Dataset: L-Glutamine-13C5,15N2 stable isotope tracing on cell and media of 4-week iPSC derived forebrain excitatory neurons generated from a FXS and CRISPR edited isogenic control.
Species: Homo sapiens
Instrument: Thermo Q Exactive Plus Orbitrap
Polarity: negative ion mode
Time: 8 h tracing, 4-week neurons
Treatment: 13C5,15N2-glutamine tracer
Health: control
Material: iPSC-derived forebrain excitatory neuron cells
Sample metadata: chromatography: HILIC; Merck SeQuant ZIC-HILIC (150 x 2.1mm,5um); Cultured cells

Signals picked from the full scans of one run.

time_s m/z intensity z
242 151.070 1.0e5 -
242 99.055 1.0e5 -
242 168.077 9.4e4 -
242 215.068 9.3e4 -
243 149.046 7.7e5 -
243 138.066 7.5e5 -
243 146.035 7.0e5 -
243 187.062 6.7e5 -
243 125.035 6.6e5 -
243 160.051 6.3e5 -
243 213.089 5.8e5 -
243 96.055 5.8e5 -
243 225.089 4.5e5 1
243 150.030 4.4e5 -
243 152.046 4.4e5 -
243 201.078 4.3e5 -
243 123.019 4.3e5 -
243 165.077 4.3e5 -
243 161.082 4.3e5 -
243 200.094 4.2e5 -
243 120.019 4.0e5 -
243 135.030 4.0e5 -
243 94.003 3.9e5 -
243 174.067 3.8e5 -
243 228.089 3.6e5 1
243 203.093 3.5e5 -
243 196.062 3.4e5 -
243 156.056 3.3e5 -
243 200.057 3.2e5 -
243 188.057 3.2e5 -
243 147.030 3.0e5 -
243 160.062 3.0e5 -
243 151.061 2.9e5 -
243 176.082 2.7e5 -
243 137.046 2.6e5 -
243 237.089 2.6e5 1
243 239.105 2.3e5 1
243 199.073 2.3e5 -
243 177.041 2.2e5 -
243 182.047 2.1e5 -
243 149.035 2.0e5 -
243 229.084 1.9e5 -
243 224.094 1.8e5 -
243 97.003 1.8e5 -
243 180.077 1.8e5 -
243 94.040 1.8e5 -
243 154.061 1.8e5 -
243 241.084 1.7e5 -
243 232.084 1.7e5 -
243 226.073 1.6e5 -
243 242.105 1.6e5 -
243 190.062 1.6e5 -
243 251.105 1.5e5 -
243 189.041 1.5e5 -
243 207.088 1.5e5 -
243 240.089 1.5e5 -
243 144.019 1.4e5 -
243 119.035 1.4e5 -
243 187.073 1.4e5 -
243 212.057 1.3e5 -
243 252.100 1.3e5 -
243 266.116 1.3e5 -
243 267.100 1.3e5 -
243 223.074 1.2e5 -
243 253.085 1.2e5 -
243 124.014 1.2e5 -
243 244.084 1.2e5 -
243 282.111 1.2e5 -
243 246.100 1.2e5 -
243 227.069 1.1e5 -
243 226.110 1.1e5 -
243 197.058 1.1e5 -
243 192.077 1.1e5 -
243 176.093 1.0e5 -
243 220.084 1.0e5 -
243 216.052 9.8e4 -
243 221.068 9.8e4 -
243 180.041 9.8e4 -
243 182.056 9.6e4 -
243 168.041 9.6e4 -
243 259.095 9.6e4 -
243 222.078 9.2e4 -
243 181.051 9.1e4 -
243 174.030 9.1e4 -
246 117.019 1.7e5 -
248 172.957 5.1e5 -
248 277.018 2.7e5 -
248 289.102 2.6e5 -
251 267.048 1.1e5 -
251 170.046 9.0e4 -
255 117.019 1.6e5 -
255 145.013 1.5e5 -
256 110.975 2.8e5 -
258 160.007 9.5e4 -
259 479.198 1.6e5 -
261 219.044 8.2e5 -
261 303.110 1.9e5 1
262 437.215 5.8e5 1
262 438.135 4.1e5 -
262 576.188 2.6e5 1
262 468.166 2.4e5 1
262 553.173 1.2e5 -
262 110.957 1.2e5 -
262 322.077 2.4e5 -
262 360.157 9.3e4 -
263 94.003 3.6e5 -
263 117.019 3.0e5 -
263 225.089 2.7e5 -
263 146.081 2.0e5 -
263 164.035 1.9e5 -
263 199.073 1.9e5 -
263 237.089 1.7e5 -
263 104.024 1.6e5 -
263 76.987 1.6e5 -
263 176.057 1.4e5 -
263 243.100 1.3e5 -
263 232.084 1.3e5 -
263 255.100 1.3e5 -
263 158.054 1.2e5 -
263 149.054 1.2e5 -
263 84.019 1.1e5 -
263 123.030 1.1e5 -
263 252.100 9.9e4 -
263 99.055 9.5e4 -
263 106.036 9.2e4 -
263 144.019 9.2e4 -
265 281.099 2.0e5 -
265 260.124 1.8e5 -
265 288.109 1.6e5 1
265 240.085 1.4e5 -
265 439.138 9.4e4 -
265 400.055 1.2e5 1
266 101.023 6.5e5 -
268 601.166 1.9e5 1
268 243.081 1.5e5 -
268 661.244 9.9e4 -
269 93.033 4.9e5 -
269 258.075 2.3e5 1
269 570.214 2.3e5 -
269 84.950 1.5e5 -
270 266.104 9.1e4 -
271 82.953 4.8e5 -
272 137.071 2.1e5 -
274 227.105 9.2e4 -
275 273.125 4.5e5 -
275 373.084 2.6e5 1
275 542.147 1.3e5 1
275 486.172 1.1e5 -
276 703.213 5.2e5 1
276 190.036 2.6e5 -
277 309.118 2.4e5 -
278 351.103 3.3e5 -
279 230.138 4.5e5 -
279 117.033 2.6e5 -
279 348.107 9.5e4 -
280 307.094 1.3e5 -
281 101.023 7.1e5 -
281 678.235 6.3e5 -
281 117.019 2.4e5 -
281 235.072 2.1e5 1
281 190.062 1.2e5 -
281 106.048 1.1e5 -
281 181.051 9.4e4 -
281 207.081 9.3e4 -
281 525.068 9.0e4 -
281 106.044 9.0e4 -
281 653.258 1.1e5 -
282 182.047 1.4e5 -
282 71.012 1.0e5 -
282 389.121 1.4e5 -
284 282.135 6.2e5 1
284 679.238 2.4e5 -
284 180.066 1.9e5 -
284 186.092 1.6e5 -
284 585.288 1.4e5 1
284 310.112 1.4e5 -
284 627.259 1.1e5 1
284 144.081 1.0e5 -
284 644.251 6.0e5 1
284 619.273 2.1e5 1
284 643.176 1.5e5 1
285 206.082 5.5e5 -
285 160.062 3.0e5 -
285 94.040 2.0e5 -
285 79.029 1.9e5 -
285 100.003 1.8e5 -
285 72.992 1.3e5 -
285 126.030 1.3e5 -
285 135.011 1.3e5 -
285 164.064 1.2e5 -
285 168.077 1.1e5 -
285 84.044 1.1e5 -
285 99.055 1.1e5 -
285 149.082 1.1e5 -
285 176.071 1.1e5 -
285 236.056 9.4e4 -
285 355.136 1.9e5 -
285 593.275 1.6e5 1
286 94.003 4.7e5 -
286 76.003 4.2e5 -
286 115.014 3.2e5 -
286 104.024 2.5e5 -
286 178.062 2.4e5 -
286 137.046 2.0e5 -
286 170.996 1.9e5 -
286 502.011 1.9e5 -
286 100.998 1.8e5 -
286 116.034 1.6e5 -
286 542.203 1.5e5 -
286 155.045 1.2e5 -
286 153.066 1.1e5 -
286 123.066 9.2e4 -
286 149.054 9.0e4 -
288 170.091 3.7e5 -
288 237.089 1.7e5 -
288 218.068 1.6e5 -
288 96.976 1.5e5 -
288 192.066 1.4e5 -
288 139.061 1.1e5 -
288 137.054 1.0e5 -
288 281.027 9.0e4 -
291 294.146 1.5e5 -
291 539.134 1.1e5 1
292 185.083 4.8e5 -
292 200.094 4.2e5 -
292 158.046 4.1e5 -
292 214.073 4.1e5 -
292 225.089 3.9e5 -
292 117.020 3.8e5 -
292 155.035 3.6e5 -
292 156.056 3.4e5 -
292 212.094 3.1e5 -
292 89.013 3.0e5 -
292 228.089 2.9e5 -
292 200.057 2.7e5 -
292 169.051 2.7e5 -
292 147.030 2.5e5 -
292 244.119 2.4e5 -
292 211.073 2.4e5 -
292 205.073 2.3e5 -
292 182.046 2.2e5 -
292 255.100 2.0e5 -
292 158.035 2.0e5 -
292 229.084 2.0e5 -
292 199.073 1.8e5 -
292 240.089 1.8e5 -
292 199.062 1.7e5 -
292 201.089 1.7e5 -
292 118.004 1.7e5 -
292 203.057 1.6e5 -
292 149.035 1.6e5 -
292 170.046 1.6e5 -
292 219.088 1.5e5 -
292 158.054 1.5e5 -
292 197.083 1.4e5 -
292 172.070 1.4e5 -
292 190.062 1.4e5 -
292 131.043 1.4e5 -
292 215.093 1.3e5 -
292 251.105 1.3e5 -
292 282.111 1.3e5 -
292 264.101 1.2e5 -
292 97.003 1.2e5 -
292 246.099 1.1e5 -
292 83.012 1.1e5 -
292 253.121 1.1e5 -
292 227.105 1.1e5 -
292 152.082 1.0e5 -
292 195.067 1.0e5 -
292 285.111 9.9e4 -
292 203.105 9.8e4 -
292 296.127 9.7e4 -
292 187.073 9.6e4 -
292 257.116 9.0e4 -
292 131.060 9.0e4 -
292 618.333 9.1e4 -
294 162.055 1.4e5 -
294 274.130 1.4e5 -
294 328.101 1.3e5 -
294 187.081 1.2e5 -
294 596.119 9.3e4 -
295 328.083 2.5e5 -
295 327.857 2.4e5 -
295 115.058 9.4e4 -
296 121.028 4.6e5 -
296 76.003 3.4e5 -
296 76.987 1.9e5 -
296 131.083 1.6e5 -
296 79.029 1.2e5 -
296 149.054 1.2e5 -
296 987.153 1.0e5 -
296 128.071 9.4e4 -
296 109.003 9.3e4 -
298 82.011 4.3e5 -
298 232.119 2.6e5 -
298 351.031 9.6e4 -
298 97.045 9.0e4 -
298 331.054 2.6e5 -
298 248.150 2.1e5 -
299 73.012 5.5e5 -
299 78.957 5.4e5 -
299 78.955 2.8e5 -
299 986.152 2.6e5 -
299 73.011 1.3e5 -
299 185.154 1.0e5 -
299 328.106 1.8e5 -
301 328.062 6.4e5 -
301 172.097 5.8e5 -
301 328.014 3.1e5 -
301 293.138 1.1e5 -
301 604.317 1.0e5 -
301 350.027 6.9e5 -
301 328.241 1.9e5 -
302 120.043 1.3e5 -
302 143.082 1.2e5 -
302 78.958 1.2e5 -
302 360.035 9.5e4 -
302 152.107 9.3e4 -
302 99.008 9.2e4 -
302 389.161 2.1e5 -
302 378.046 1.2e5 -
303 121.028 3.8e5 -
305 89.026 2.3e5 -
305 427.971 1.7e5 -
305 186.045 1.2e5 -
305 88.996 1.1e5 -
306 187.041 5.7e5 -
306 89.020 2.6e5 -
306 91.028 2.5e5 -
308 94.029 6.7e5 -
308 135.019 6.0e5 -
308 226.073 5.7e5 -
308 188.093 5.2e5 -
308 117.045 4.5e5 -
308 187.073 4.3e5 -
308 147.055 3.9e5 -
308 160.070 2.9e5 -
308 186.067 2.9e5 -
308 197.058 2.8e5 -
308 580.124 2.1e5 1
308 171.030 2.1e5 -
308 238.085 2.0e5 -
308 215.057 2.0e5 -
308 176.065 2.0e5 -
308 208.062 1.7e5 -
308 204.052 1.7e5 -
308 168.077 1.6e5 -
308 216.052 1.6e5 -
308 110.071 1.6e5 -
308 71.012 1.5e5 -
308 120.032 1.4e5 -
308 178.081 1.3e5 -
308 145.059 1.3e5 -
308 192.041 1.3e5 -
308 211.062 1.2e5 -
308 205.109 1.2e5 -
308 148.087 1.2e5 -
308 223.083 1.1e5 -
308 243.089 1.1e5 -
308 156.041 1.0e5 -
309 281.027 4.4e5 -
309 119.043 3.1e5 -
309 126.055 1.5e5 -
309 130.050 1.1e5 -
311 121.028 3.9e5 -
311 270.976 9.9e4 -
311 253.067 8.9e4 -
311 679.081 3.9e5 1
311 502.011 3.2e5 1
312 103.039 2.8e5 -
312 356.140 1.0e5 1
313 130.081 2.5e5 -
313 125.071 2.1e5 -
313 85.003 2.1e5 -
313 252.074 1.8e5 -
313 91.039 1.4e5 -
314 639.150 1.3e5 1
314 413.023 1.2e5 -
315 355.136 8.1e5 -
315 219.077 4.9e5 -
315 96.044 2.5e5 -
315 106.043 2.3e5 -
315 164.057 2.1e5 -
315 126.066 1.4e5 -
315 222.063 1.0e5 -
316 205.073 8.1e5 -
316 162.078 7.8e5 -
316 199.062 7.7e5 -
316 211.073 7.6e5 -
316 142.040 7.5e5 -
316 158.035 7.0e5 -
316 203.057 6.6e5 -
316 185.046 6.3e5 -
316 143.035 5.9e5 -
316 182.047 5.5e5 -
316 119.035 5.0e5 -
316 190.062 4.9e5 -
316 144.019 4.8e5 -
316 212.057 4.8e5 -
316 218.104 4.7e5 -
